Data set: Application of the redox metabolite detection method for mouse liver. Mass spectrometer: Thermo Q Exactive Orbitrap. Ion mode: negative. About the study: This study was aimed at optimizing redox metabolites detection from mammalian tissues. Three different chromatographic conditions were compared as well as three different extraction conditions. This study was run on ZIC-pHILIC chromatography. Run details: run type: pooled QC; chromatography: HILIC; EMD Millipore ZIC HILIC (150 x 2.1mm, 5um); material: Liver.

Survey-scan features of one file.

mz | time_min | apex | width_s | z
308.986 | 3.90 | 8.0e6 | 22 | 1
261.984 | 3.90 | 7.3e6 | 19 | -
260.997 | 3.90 | 5.9e6 | 16 | -
205.989 | 3.90 | 4.5e6 | 22 | -
213.995 | 3.90 | 4.2e6 | 25 | -
124.996 | 3.90 | 3.0e6 | 21 | -
171.990 | 3.90 | 2.5e6 | 21 | -
276.993 | 3.90 | 2.4e6 | 13 | -
258.974 | 3.90 | 2.3e6 | 9 | -
135.988 | 3.90 | 1.9e6 | 16 | -
395.953 | 3.90 | 1.5e6 | 6 | -
812.933 | 3.90 | 1.2e6 | 38 | -
139.987 | 3.90 | 1.2e6 | 25 | -
98.744 | 3.90 | 9.3e5 | 31 | -
87.885 | 3.90 | 9.2e5 | 21 | -
398.974 | 3.90 | 9.0e5 | 22 | -
134.009 | 3.90 | 8.0e5 | 23 | -
124.988 | 3.90 | 7.8e5 | 12 | -
159.987 | 3.90 | 6.6e5 | 18 | -
212.021 | 3.90 | 6.2e5 | 26 | -
394.770 | 3.90 | 6.0e5 | 7 | -
261.506 | 3.92 | 7.1e5 | 10 | -
199.013 | 3.92 | 5.3e6 | 21 | -
198.993 | 3.92 | 3.4e6 | 18 | -
259.969 | 3.92 | 2.8e6 | 6 | 1
260.002 | 3.92 | 2.4e6 | 4 | -
138.998 | 3.92 | 1.9e6 | 10 | -
171.017 | 3.92 | 1.6e6 | 13 | -
106.998 | 3.92 | 1.3e6 | 22 | -
398.965 | 3.92 | 1.2e6 | 12 | -
138.978 | 3.92 | 8.9e5 | 6 | -
416.952 | 3.92 | 8.3e5 | 58 | -
234.973 | 3.92 | 8.2e5 | 8 | -
229.000 | 3.92 | 7.5e5 | 3 | -
350.981 | 3.94 | 3.3e7 | 22 | 1
277.999 | 3.94 | 1.1e6 | 7 | -
306.990 | 3.95 | 7.7e7 | 24 | -
153.999 | 3.95 | 5.3e7 | 9 | 1
110.992 | 3.95 | 1.2e7 | 9 | 1
231.986 | 3.95 | 9.2e6 | 9 | -
397.970 | 3.95 | 6.9e6 | 26 | -
257.963 | 3.95 | 4.4e6 | 4 | -
233.984 | 3.95 | 3.0e6 | 13 | -
172.025 | 3.95 | 2.7e6 | 9 | -
94.981 | 3.95 | 2.7e6 | 12 | -
170.997 | 3.95 | 2.6e6 | 25 | -
229.977 | 3.95 | 1.8e6 | 3 | -
193.010 | 3.95 | 1.8e6 | 15 | -
201.004 | 3.95 | 1.1e6 | 23 | -
228.982 | 3.95 | 9.5e5 | 10 | -
395.946 | 3.95 | 9.3e5 | 4 | -
202.990 | 3.95 | 6.3e5 | 6 | -
279.238 | 3.95 | 6.0e5 | 4 | -
122.993 | 3.97 | 1.6e7 | 10 | 1
168.986 | 3.97 | 1.1e6 | 23 | -
185.971 | 3.97 | 1.1e6 | 21 | -
226.012 | 3.97 | 8.4e5 | 19 | -
199.172 | 3.97 | 7.3e5 | 25 | -
229.988 | 4.00 | 6.9e7 | 10 | 1
232.974 | 4.00 | 5.4e6 | 10 | 1
242.983 | 4.00 | 4.1e6 | 7 | -
228.980 | 4.00 | 9.8e5 | 6 | -
262.983 | 4.00 | 8.4e5 | 4 | -
301.015 | 4.00 | 7.5e5 | 10 | -
189.981 | 4.00 | 5.8e5 | 7 | -
257.983 | 4.02 | 7.4e8 | 8 | -
227.006 | 4.02 | 4.2e6 | 7 | -
230.982 | 4.02 | 1.4e6 | 8 | -
257.991 | 4.02 | 1.1e8 | 3 | -
394.991 | 4.02 | 1.5e7 | 3 | -
394.929 | 4.02 | 4.9e6 | 3 | -
307.004 | 4.02 | 2.2e6 | 4 | -
395.031 | 4.02 | 2.0e6 | 5 | -
103.041 | 4.02 | 1.1e6 | 16 | -
794.943 | 4.02 | 6.1e5 | 6 | -
230.993 | 4.07 | 4.6e6 | 5 | -
75.009 | 4.07 | 6.2e5 | 13 | -
257.971 | 4.12 | 8.1e6 | 6 | -
257.996 | 4.12 | 7.9e6 | 3 | -
394.945 | 4.12 | 6.1e6 | 3 | 1
394.992 | 4.12 | 5.7e6 | 3 | -
257.974 | 4.12 | 5.0e6 | 4 | -
394.928 | 4.12 | 4.2e6 | 4 | -
395.002 | 4.12 | 3.4e6 | 3 | -
257.954 | 4.12 | 3.0e6 | 4 | -
395.017 | 4.12 | 2.6e6 | 4 | -
394.913 | 4.12 | 2.1e6 | 4 | -
259.965 | 4.12 | 1.2e6 | 6 | -
306.971 | 4.12 | 7.7e5 | 4 | -
260.005 | 4.12 | 6.5e5 | 3 | -
259.004 | 4.12 | 6.0e5 | 4 | -
171.141 | 4.14 | 8.3e5 | 24 | -
394.988 | 4.19 | 7.9e5 | 6 | -
134.048 | 4.19 | 6.5e5 | 18 | -
135.972 | 4.19 | 6.3e5 | 12 | -
91.022 | 4.19 | 5.8e5 | 7 | -
94.981 | 4.22 | 3.0e6 | 12 | -
394.947 | 4.24 | 9.4e5 | 2 | -
395.000 | 4.26 | 7.5e5 | 3 | 1
199.170 | 4.29 | 7.4e5 | 317 | 1
